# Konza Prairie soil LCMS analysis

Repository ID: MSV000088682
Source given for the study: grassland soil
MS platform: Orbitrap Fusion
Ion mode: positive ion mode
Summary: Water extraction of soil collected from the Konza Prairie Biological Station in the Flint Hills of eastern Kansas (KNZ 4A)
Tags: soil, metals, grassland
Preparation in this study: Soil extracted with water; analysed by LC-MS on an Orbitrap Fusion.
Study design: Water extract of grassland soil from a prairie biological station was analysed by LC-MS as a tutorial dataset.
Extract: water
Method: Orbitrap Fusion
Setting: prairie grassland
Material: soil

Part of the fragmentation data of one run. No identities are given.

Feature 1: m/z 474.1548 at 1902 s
big peaks (> 20 %)	88.950,113.002,114.129,117.030,132.996,195.097
mid-size peaks (5–20 %)	85.023,99.058,108.870,115.105,117.929,155.097,171.066,176.885,186.138,187.010,200.976,245.025,305.209,317.216,442.410,456.440

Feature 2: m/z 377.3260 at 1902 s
big peaks (> 20 %)	56.915,69.994,70.993,87.937,88.875,133.048,148.879,230.098,345.159
mid-size peaks (5–20 %)	90.015,102.045,110.904,112.941,119.961,128.957,152.144,213.076,257.013,288.243,313.075,316.016,359.204

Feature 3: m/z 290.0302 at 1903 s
big peaks (> 20 %)	270.044,288.094

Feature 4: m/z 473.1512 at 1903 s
big peaks (> 20 %)	112.991,116.920
mid-size peaks (5–20 %)	99.040

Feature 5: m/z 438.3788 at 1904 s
big peaks (> 20 %)	56.976,88.973,133.001
mid-size peaks (5–20 %)	96.978,150.988,176.961,183.219,195.017,227.095,233.112,239.091,357.152,385.107
small peaks (≤ 5 %)	82.997,122.951,127.017,149.085,167.142,287.109,305.095,311.261,406.206

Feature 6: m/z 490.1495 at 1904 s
big peaks (> 20 %)	112.995,114.002
small peaks (≤ 5 %)	133.064

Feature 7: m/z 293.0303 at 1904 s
big peaks (> 20 %)	272.989,290.971
mid-size peaks (5–20 %)	148.888,261.092
small peaks (≤ 5 %)	67.025,81.028,95.058,109.001,161.042,173.143,233.036,252.943,275.108

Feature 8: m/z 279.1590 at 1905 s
big peaks (> 20 %)	148.871
mid-size peaks (5–20 %)	147.103

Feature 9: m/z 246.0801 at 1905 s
big peaks (> 20 %)	112.906,113.984
mid-size peaks (5–20 %)	69.976,97.067,125.991,135.035,175.054
small peaks (≤ 5 %)	68.894,84.908,96.025,133.030,167.905,172.062,185.947,200.175,214.068,231.947

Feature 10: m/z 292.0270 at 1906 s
big peaks (> 20 %)	271.951,290.052
small peaks (≤ 5 %)	251.987

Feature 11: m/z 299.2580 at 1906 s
big peaks (> 20 %)	68.881,70.903,80.988,83.013,84.979,93.021,94.942,97.089,99.043,107.016,108.925,111.094,119.071,123.008,133.004,137.069,165.066,234.979,238.924,252.944,267.012,268.133

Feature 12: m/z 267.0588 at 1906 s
big peaks (> 20 %)	81.016,95.009,108.972,119.009,121.018,133.079,134.982,137.004,145.100,147.034,149.023,150.992,174.893,179.205,192.985,203.039,207.095,221.141,234.997,249.130,249.974,252.971

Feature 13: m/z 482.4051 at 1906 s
big peaks (> 20 %)	88.925,132.961
mid-size peaks (5–20 %)	56.951,70.967,85.117,96.855,110.971,126.963,134.999,155.094,159.020,177.028,184.147,220.873,227.207,239.135,285.212,355.302,358.103,365.114,447.463,450.287

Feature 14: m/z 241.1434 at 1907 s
big peaks (> 20 %)	68.890,82.891,92.921,95.068,97.011,107.106,109.025,110.991,114.841,119.076,121.073,122.949,125.025,128.976,135.099,138.980,163.035,177.098,178.981,180.984,195.084,209.005

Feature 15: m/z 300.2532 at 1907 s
big peaks (> 20 %)	68.921,70.919,80.882,83.006,85.070,95.006,96.935,111.092,121.059,123.144,125.091,134.957,149.142,190.954,205.051,210.087,247.146,268.165
mid-size peaks (5–20 %)	107.123,109.039,173.046,212.109

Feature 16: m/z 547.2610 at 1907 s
big peaks (> 20 %)	95.071,126.045,200.066,218.034,503.227
mid-size peaks (5–20 %)	97.043,113.052,140.937,167.962,176.903,182.061,188.022,226.999,286.063,291.177,291.964,293.231,303.156,315.027,337.877,443.994,467.266

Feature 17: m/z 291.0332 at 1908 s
big peaks (> 20 %)	270.950,289.002
small peaks (≤ 5 %)	250.997

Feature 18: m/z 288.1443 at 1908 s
big peaks (> 20 %)	82.956,123.141,256.125
mid-size peaks (5–20 %)	69.011,80.949,85.011,92.907,97.098,106.957,109.137,111.062,112.966,138.909,149.079,228.136,235.109
small peaks (≤ 5 %)	71.085,97.975,121.069,146.992,181.969,199.117

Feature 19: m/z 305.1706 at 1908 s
big peaks (> 20 %)	83.072,84.045,107.011,123.072,124.942
mid-size peaks (5–20 %)	81.103,84.942,85.890,95.058,96.005,112.094,121.024
small peaks (≤ 5 %)	56.974,66.941,68.912,97.104,109.099,111.097,124.020,139.027

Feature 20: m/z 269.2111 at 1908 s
big peaks (> 20 %)	66.948,69.014,80.958,83.045,84.949,93.054,95.042,96.926,107.054,109.079,121.028,123.017,132.952,134.955,149.004,153.003,154.991,222.950,236.956
mid-size peaks (5–20 %)	125.105,145.025,205.006

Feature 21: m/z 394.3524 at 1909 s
big peaks (> 20 %)	70.941,84.967,88.946,133.015
mid-size peaks (5–20 %)	56.901,151.040,177.056,195.039,362.057
small peaks (≤ 5 %)	68.978,103.037,111.145,148.968,158.992,160.977,227.157,231.183,376.245

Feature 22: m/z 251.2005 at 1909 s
big peaks (> 20 %)	66.924,76.936,81.017,93.106,94.937,104.998,108.951,119.059,121.082,135.010,140.929,147.136,149.014,191.019,219.058,233.068,237.144
mid-size peaks (5–20 %)	56.939,79.034,123.021,131.117,205.085

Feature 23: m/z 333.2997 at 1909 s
big peaks (> 20 %)	56.938,70.887,88.947,109.938,114.947,115.960,133.019,161.031,169.021,189.965,196.188,196.955,206.202,211.062,214.963,222.952,244.997,257.033,269.200,287.149,301.116,315.040

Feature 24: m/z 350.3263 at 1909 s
big peaks (> 20 %)	56.911,70.941,85.013,89.017,132.990,318.209
mid-size peaks (5–20 %)	120.023,121.076,151.001,181.982,207.043,230.996,235.004,258.197,273.105,286.068,290.105,300.226,306.205,315.088,332.184,333.163

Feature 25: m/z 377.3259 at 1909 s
big peaks (> 20 %)	70.040,88.043,88.944,112.936,148.971,177.069,230.155,345.170
mid-size peaks (5–20 %)	70.919,82.984,90.117,115.885,122.978,133.097,162.975,207.984,213.083,289.257,309.892,313.068,317.267,359.076

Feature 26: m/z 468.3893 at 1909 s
big peaks (> 20 %)	57.010,84.955,88.939,133.010,271.066,387.120,415.153,450.234
mid-size peaks (5–20 %)	70.996,100.116,103.066,147.064,159.011,165.009,177.173,203.150,220.931,283.141,309.041,350.913,373.050,436.247

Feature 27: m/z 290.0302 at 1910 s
big peaks (> 20 %)	270.035,288.022
small peaks (≤ 5 %)	250.056

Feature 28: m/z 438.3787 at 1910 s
big peaks (> 20 %)	71.017,84.966,88.982,132.967
mid-size peaks (5–20 %)	56.896,82.874,177.065,195.009,239.134,403.073,406.182
small peaks (≤ 5 %)	58.904,72.878,100.911,111.051,117.048,129.031,227.278,301.080,311.038,366.973,370.712

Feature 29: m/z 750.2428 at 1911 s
big peaks (> 20 %)	112.950,244.964
mid-size peaks (5–20 %)	133.008
small peaks (≤ 5 %)	149.006

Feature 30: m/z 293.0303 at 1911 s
big peaks (> 20 %)	272.935,290.977
mid-size peaks (5–20 %)	148.969,261.047
small peaks (≤ 5 %)	81.096,95.002,173.073

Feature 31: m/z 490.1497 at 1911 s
big peaks (> 20 %)	112.881,113.980
mid-size peaks (5–20 %)	133.019
small peaks (≤ 5 %)	96.928,256.868,274.962,398.125

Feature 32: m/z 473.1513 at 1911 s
big peaks (> 20 %)	112.946,117.060
mid-size peaks (5–20 %)	81.033,208.949,216.995,380.998,393.289
small peaks (≤ 5 %)	54.901,56.952,99.087,116.047,143.046,184.035,192.116,210.980,227.165,229.083,258.988,336.003,366.352,387.071,409.217

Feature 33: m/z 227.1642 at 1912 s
big peaks (> 20 %)	68.900,80.951,82.989,93.088,95.092,96.952,106.910,108.978,111.076,123.072,125.065,134.970,139.048,149.045,153.008,162.984,166.990,180.891,191.063,195.005,198.891,212.936

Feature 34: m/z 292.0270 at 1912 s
big peaks (> 20 %)	272.012,290.026
small peaks (≤ 5 %)	251.978

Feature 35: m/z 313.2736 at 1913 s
big peaks (> 20 %)	90.925,148.917
mid-size peaks (5–20 %)	56.981,68.901,81.052,83.005,95.094,96.962,108.974,123.059
small peaks (≤ 5 %)	66.978,70.946,84.956,111.098,121.056,133.034,147.050,235.101

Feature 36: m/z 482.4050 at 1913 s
big peaks (> 20 %)	56.971,70.953,88.976,133.066,177.117,227.198
mid-size peaks (5–20 %)	73.078,85.017,140.955,169.098,187.003,192.093,193.123,213.155,215.042,233.117,247.049,283.217,285.180,296.209,373.006,447.031

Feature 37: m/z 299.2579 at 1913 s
big peaks (> 20 %)	56.928,66.972,69.040,70.976,80.991,82.991,93.057,94.977,97.090,105.086,107.037,109.140,110.982,121.060,132.968,135.045,147.004,189.151,211.130,239.148,253.143,268.237

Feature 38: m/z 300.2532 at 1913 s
big peaks (> 20 %)	68.927,70.962,80.949,83.048,85.061,92.976,95.055,96.960,107.042,109.124,111.052,121.121,125.075,135.115,139.045,149.088,163.049,205.085,210.188,240.009,247.184,269.244

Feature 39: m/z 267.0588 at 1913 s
big peaks (> 20 %)	95.004,105.021,107.124,109.076,111.005,117.024,119.091,123.088,133.055,144.921,146.982,149.945,151.012,163.004,175.043,188.899,203.063,207.059,221.105,235.142,249.105,252.984

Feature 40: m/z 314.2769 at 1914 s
big peaks (> 20 %)	56.900,90.935,91.974,109.097,148.978,149.984,296.089
mid-size peaks (5–20 %)	68.928,70.969,82.988,84.962,95.060,97.080,111.081,121.090,135.112,137.056,179.200,236.009,250.949,254.112,282.130

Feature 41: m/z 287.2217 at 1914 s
big peaks (> 20 %)	68.910,80.926,82.999,85.093,93.080,95.071,96.999,107.136,109.045,121.038,123.117,125.107,135.105,139.023,149.006,195.087,209.039,223.025,227.174,228.906,269.157,270.217

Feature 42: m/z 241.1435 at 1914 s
big peaks (> 20 %)	68.979,82.995,93.082,95.092,98.945,106.954,109.136,110.969,121.088,123.046,128.919,135.060,139.003,149.044,150.932,158.996,177.080,179.059,181.080,195.077,208.986,241.143

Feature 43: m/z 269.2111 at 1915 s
big peaks (> 20 %)	66.901,68.890,80.946,83.021,84.911,92.965,95.057,97.053,105.061,107.109,109.034,121.064,123.108,133.008,134.996,137.056,148.967,150.971,155.076,205.028,222.973,236.977

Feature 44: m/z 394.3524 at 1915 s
big peaks (> 20 %)	56.956,88.994,132.961,195.080
mid-size peaks (5–20 %)	84.962,94.992,96.973,107.013,150.918,177.102,362.266
small peaks (≤ 5 %)	83.050,87.089,103.041,148.989,173.070,201.176,313.069,317.116,334.225,359.084,377.304

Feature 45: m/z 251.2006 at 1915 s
big peaks (> 20 %)	56.924,68.935,80.982,82.883,95.107,104.997,107.045,109.036,113.041,119.042,121.110,122.994,140.954,147.081,149.019,175.042,191.039,207.086,209.069,218.999,232.927,237.019

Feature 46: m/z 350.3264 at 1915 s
big peaks (> 20 %)	71.065,84.989,88.868,133.054,151.024,318.199
mid-size peaks (5–20 %)	83.001,107.078,113.066,115.095,154.114,207.122,209.024,228.121,269.128,286.073,287.015,290.108,304.105,306.296,332.191
small peaks (≤ 5 %)	213.075

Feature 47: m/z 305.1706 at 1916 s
big peaks (> 20 %)	81.003,82.968,84.047,106.915,112.005,122.999,125.019,273.031
mid-size peaks (5–20 %)	66.941,68.970,82.053,86.005,95.034,99.060,109.104,111.108,121.996,135.023,198.980,240.939,245.117,287.040

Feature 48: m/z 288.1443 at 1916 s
big peaks (> 20 %)	69.016,80.952,82.895,113.037,123.044,179.107,256.198,270.092
mid-size peaks (5–20 %)	97.021,98.031,105.056,119.076,127.023,133.074,161.008,181.966,196.050,197.996,212.926,227.970,230.145,244.104

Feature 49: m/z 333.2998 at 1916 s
big peaks (> 20 %)	68.951,70.954,88.987,96.921,101.105,115.113,125.077,133.012,134.908,145.081,148.913,157.066,161.081,172.857,221.050,224.223,226.006,227.082,255.082,270.906,301.125,315.163

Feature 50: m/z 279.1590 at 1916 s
big peaks (> 20 %)	146.947,149.031
small peaks (≤ 5 %)	246.981

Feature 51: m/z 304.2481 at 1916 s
big peaks (> 20 %)	68.910,80.993,83.000,85.006,93.056,95.024,97.012,109.030,111.019,121.053,123.007,135.102,272.168
mid-size peaks (5–20 %)	56.896,67.008,107.011,133.049,139.010,144.889,149.083,163.073,251.172

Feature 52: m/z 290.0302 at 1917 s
big peaks (> 20 %)	270.011,288.048
small peaks (≤ 5 %)	250.060

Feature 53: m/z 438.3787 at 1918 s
big peaks (> 20 %)	56.895,71.060,84.896,88.972,132.916
mid-size peaks (5–20 %)	97.065,150.827,177.027,195.106,227.149,239.048,357.056
small peaks (≤ 5 %)	68.947,73.019,117.063,149.000,162.829,207.201,364.388,378.162,385.379,406.226

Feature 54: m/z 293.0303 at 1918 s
big peaks (> 20 %)	272.989,290.941
mid-size peaks (5–20 %)	80.948,148.894,261.117
small peaks (≤ 5 %)	121.127,145.083,161.074,172.956,233.091,275.082

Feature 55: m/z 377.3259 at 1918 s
big peaks (> 20 %)	56.908,69.943,87.974,88.946,133.036,149.040,345.214
mid-size peaks (5–20 %)	116.021,116.905,136.959,155.001,170.154,173.019,195.109,213.139,233.065,290.134,300.267,313.007,317.130,331.255,359.106

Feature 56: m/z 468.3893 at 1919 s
big peaks (> 20 %)	57.079,71.048,84.928,89.059,132.897,271.154
mid-size peaks (5–20 %)	82.944,100.026,145.010,176.985,184.039,189.038,203.100,215.146,346.095,373.132,376.723,388.257,405.065,415.228,433.058,436.197

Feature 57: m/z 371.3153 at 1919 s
big peaks (> 20 %)	71.028,94.917,100.964,111.017,123.028,128.955,146.895,268.186,324.981,339.035
mid-size peaks (5–20 %)	58.937,68.982,120.955,133.139,138.955,143.027,170.984,176.975,211.226,265.098,279.197,311.035

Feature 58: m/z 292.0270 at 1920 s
big peaks (> 20 %)	272.009,290.015

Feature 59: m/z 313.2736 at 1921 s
big peaks (> 20 %)	90.953,148.906
mid-size peaks (5–20 %)	56.910,68.932,70.979,81.094,83.060,85.062,95.031,97.095,108.974,123.123,147.079
small peaks (≤ 5 %)	66.940,110.971,121.072,133.115,313.272

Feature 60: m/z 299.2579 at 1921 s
big peaks (> 20 %)	66.997,68.943,70.964,81.029,82.909,92.949,95.057,97.008,98.978,107.044,109.065,113.013,119.031,122.892,133.019,135.064,137.142,142.950,161.087,163.007,207.042,268.257

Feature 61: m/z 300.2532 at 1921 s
big peaks (> 20 %)	70.920,80.993,82.943,85.002,95.078,97.091,106.991,109.095,111.087,121.047,123.095,135.110,138.988,149.043,163.045,210.178,219.073
mid-size peaks (5–20 %)	140.057,153.055,177.196,247.251,268.091

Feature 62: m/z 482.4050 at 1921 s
big peaks (> 20 %)	56.997,85.034,89.025,133.032,227.238,285.239
mid-size peaks (5–20 %)	71.012,73.019,111.057,115.905,117.045,123.037,135.063,177.205,184.007,196.946,207.218,211.197,213.012,214.015,270.997,450.163

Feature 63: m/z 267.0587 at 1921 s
big peaks (> 20 %)	67.055,92.969,94.894,107.086,109.053,119.058,121.043,122.999,134.851,137.048,145.029,147.043,151.071,155.052,161.036,162.984,174.991,189.064,207.041,221.046,234.973,249.152
